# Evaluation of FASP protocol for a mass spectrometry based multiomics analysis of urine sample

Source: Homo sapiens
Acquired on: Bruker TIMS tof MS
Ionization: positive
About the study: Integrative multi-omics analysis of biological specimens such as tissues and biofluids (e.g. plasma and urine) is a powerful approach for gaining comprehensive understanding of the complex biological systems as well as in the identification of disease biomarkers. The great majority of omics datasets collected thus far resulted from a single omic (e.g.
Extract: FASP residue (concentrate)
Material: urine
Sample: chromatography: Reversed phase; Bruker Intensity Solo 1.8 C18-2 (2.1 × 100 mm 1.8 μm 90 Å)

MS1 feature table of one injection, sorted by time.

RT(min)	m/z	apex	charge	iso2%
4.47	495.557	3.3e3	3	-
4.47	601.766	2.4e3	2	-
4.48	960.674	3.0e3	3	-
4.48	344.133	2.6e3	1	-
4.48	217.016	2.2e3	-	-
4.48	603.933	2.1e3	3	-
4.49	521.903	6.3e3	3	-
4.49	466.210	5.7e3	2	-
4.49	466.461	4.7e3	-	-
4.49	621.278	4.7e3	3	-
4.49	234.042	3.3e3	-	-
4.49	342.117	2.7e3	-	-
4.50	195.076	4.3e3	-	-
4.50	553.865	3.4e3	3	-
4.50	403.186	2.9e3	2	-
4.51	762.845	1.1e4	2	-
4.51	85.028	6.4e3	-	-
4.51	86.060	3.5e3	-	-
4.51	168.063	3.5e3	-	-
4.51	229.173	3.5e3	-	-
4.51	283.139	3.2e3	-	-
4.51	265.084	2.8e3	-	-
4.51	142.086	2.7e3	-	-
4.51	284.098	2.3e3	-	-
4.52	550.914	6.9e3	3	-
4.52	127.038	2.9e3	-	-
4.52	57.033	2.3e3	-	-
4.53	205.052	9.4e3	1	-
4.53	609.599	2.3e3	3	-
4.53	743.840	2.2e3	2	-
4.54	472.458	7.5e3	-	-
4.54	270.155	5.0e3	-	-
4.54	496.228	4.9e3	3	-
4.54	260.058	4.6e3	1	-
4.54	457.452	4.1e3	2	-
4.54	457.702	4.1e3	-	-
4.54	245.076	3.2e3	-	-
4.54	526.125	3.0e3	1	-
4.54	1039.877	3.0e3	-	-
4.54	790.617	2.7e3	3	-
4.54	548.254	2.7e3	-	-
4.54	715.615	2.5e3	3	-
4.55	212.102	6.6e3	-	-
4.55	218.081	5.1e3	1	-
4.55	517.223	2.1e3	2	-
4.56	603.607	7.2e3	3	-
4.56	347.155	5.1e3	1	-
4.56	453.207	4.4e3	-	-
4.56	452.957	4.2e3	2	-
4.56	366.138	3.4e3	-	-
4.56	549.589	3.2e3	3	-
4.56	657.233	3.0e3	1	-
4.56	248.102	2.4e3	-	-
4.56	402.113	2.3e3	-	-
4.56	231.160	2.3e3	-	-
4.57	351.664	6.0e3	2	-
4.57	910.900	3.5e3	2	-
4.57	75.044	2.8e3	-	-
4.57	513.229	2.7e3	1	-
4.57	420.196	2.7e3	1	-
4.57	626.610	2.7e3	3	-
4.57	512.196	2.6e3	1	-
4.57	1040.378	2.2e3	2	-
4.57	369.041	2.1e3	-	-
4.58	509.727	5.3e3	2	-
4.58	316.096	4.8e3	1	-
4.58	295.122	4.4e3	1	-
4.58	578.265	3.1e3	2	-
4.58	227.149	2.2e3	-	-
4.59	557.565	3.7e3	3	-
4.59	302.134	3.5e3	1	-
4.59	386.112	2.8e3	-	-
4.59	322.665	2.6e3	-	-
4.59	250.073	2.5e3	-	-
4.59	254.160	2.5e3	-	-
4.60	571.509	6.4e3	2	-
4.60	513.131	3.1e3	1	-
4.60	572.261	2.2e3	-	-
4.61	819.369	1.2e4	2	-
4.61	535.745	9.7e3	-	-
4.61	274.091	8.5e3	-	-
4.61	535.496	7.9e3	2	-
4.61	568.262	7.9e3	-	-
4.61	571.759	7.4e3	-	-
4.61	756.344	6.6e3	3	-
4.61	139.050	6.4e3	-	-
4.61	423.184	4.7e3	2	-
4.61	713.659	4.1e3	3	-
4.61	561.946	2.2e3	3	-
4.62	204.086	5.5e3	1	-
4.62	148.060	4.4e3	-	-
4.62	873.343	3.1e3	1	-
4.62	581.766	2.9e3	2	-
4.62	620.943	2.6e3	3	-
4.62	542.170	2.1e3	-	-
4.63	271.092	1.1e4	1	17
4.63	490.897	8.3e3	3	-
4.63	735.841	5.2e3	2	-
4.63	214.143	3.2e3	-	-
4.63	320.144	3.1e3	-	-
4.63	664.291	2.9e3	2	-
4.63	582.017	2.8e3	-	-
4.63	255.144	2.3e3	-	-
4.64	332.144	4.6e3	1	-
4.64	116.070	3.3e3	-	-
4.64	454.154	3.1e3	1	-
4.64	542.746	3.1e3	2	-
4.64	582.722	2.2e3	2	-
4.65	435.207	6.9e3	2	-
4.65	599.268	6.9e3	3	-
4.65	445.090	3.9e3	1	-
4.65	711.291	3.2e3	1	-
4.65	449.721	2.8e3	-	-
4.65	606.776	2.5e3	2	-
4.65	314.132	2.4e3	-	-
4.65	476.826	2.2e3	-	-
4.66	504.980	7.0e3	-	-
4.66	869.887	6.0e3	2	-
4.66	504.729	5.9e3	2	-
4.66	595.280	4.5e3	2	-
4.66	203.048	3.8e3	-	-
4.66	300.075	3.6e3	-	-
4.66	476.626	2.7e3	-	-
4.66	898.398	2.6e3	2	-
4.66	334.087	2.4e3	-	-
4.66	319.112	2.2e3	-	-
4.66	569.768	2.2e3	2	-
4.67	672.636	8.1e3	3	-
4.67	249.053	5.5e3	1	-
4.67	595.531	5.0e3	2	-
4.67	448.155	4.9e3	1	-
4.67	520.493	4.1e3	-	-
4.67	230.113	3.9e3	-	-
4.67	520.242	3.6e3	2	-
4.67	646.290	3.3e3	-	-
4.67	693.320	2.7e3	3	-
4.67	294.180	2.4e3	-	-
4.67	489.266	2.4e3	-	-
4.67	322.142	2.3e3	-	-
4.67	646.040	2.2e3	2	-
4.68	812.866	1.1e4	2	-
4.68	343.062	1.1e4	1	-
4.68	209.044	7.5e3	1	-
4.68	603.260	3.0e3	-	-
4.68	110.060	3.0e3	-	-
4.68	523.239	2.7e3	-	-
4.68	516.228	2.7e3	-	-
4.68	94.032	2.5e3	-	-
4.68	581.265	2.4e3	-	-
4.68	266.105	2.1e3	-	-
4.69	227.054	7.1e3	1	-
4.69	642.292	6.0e3	-	-
4.69	642.042	4.6e3	2	-
4.69	855.720	3.2e3	3	-
4.69	540.247	2.3e3	2	-
4.70	438.106	8.5e3	1	-
4.70	112.075	8.1e3	-	-
4.70	240.035	5.6e3	-	-
4.70	308.151	4.5e3	-	-
4.70	60.081	4.2e3	-	-
4.70	259.074	3.8e3	1	-
4.70	540.498	2.8e3	-	-
4.70	719.994	2.8e3	3	-
4.70	563.264	2.2e3	2	-
4.71	252.108	1.0e4	1	-
4.71	244.154	7.5e3	-	-
4.71	80.049	6.2e3	-	-
4.71	316.112	6.2e3	-	-
4.71	199.107	6.2e3	1	-
4.71	175.107	5.9e3	-	-
4.71	157.097	4.3e3	-	-
4.71	563.516	2.6e3	-	-
4.71	67.041	2.5e3	-	-
4.71	426.062	2.4e3	-	-
4.71	108.044	2.3e3	-	-
4.72	53.038	3.1e3	-	-
4.72	292.201	2.8e3	-	-
4.72	314.123	2.7e3	-	-
4.72	356.133	2.2e3	-	-
4.73	152.056	5.6e3	-	-
4.73	242.045	4.6e3	-	-
4.73	164.081	3.4e3	-	-
4.73	223.107	2.8e3	-	-
4.73	509.519	2.3e3	3	-
4.73	220.063	1.1e4	1	-
4.73	88.039	9.4e3	-	-
4.73	130.049	8.8e3	-	-
4.73	517.251	8.3e3	2	-
4.73	137.045	6.4e3	-	-
4.73	84.044	4.1e3	-	-
4.73	187.057	4.0e3	-	-
4.73	187.107	4.0e3	-	-
4.73	269.088	3.8e3	-	-
4.73	332.091	3.7e3	1	-
4.73	284.098	3.6e3	-	-
4.73	330.507	3.4e3	3	-
4.73	314.080	2.6e3	-	-
4.73	65.038	2.4e3	-	-
4.73	237.123	2.2e3	-	-
4.74	72.081	1.1e4	-	-
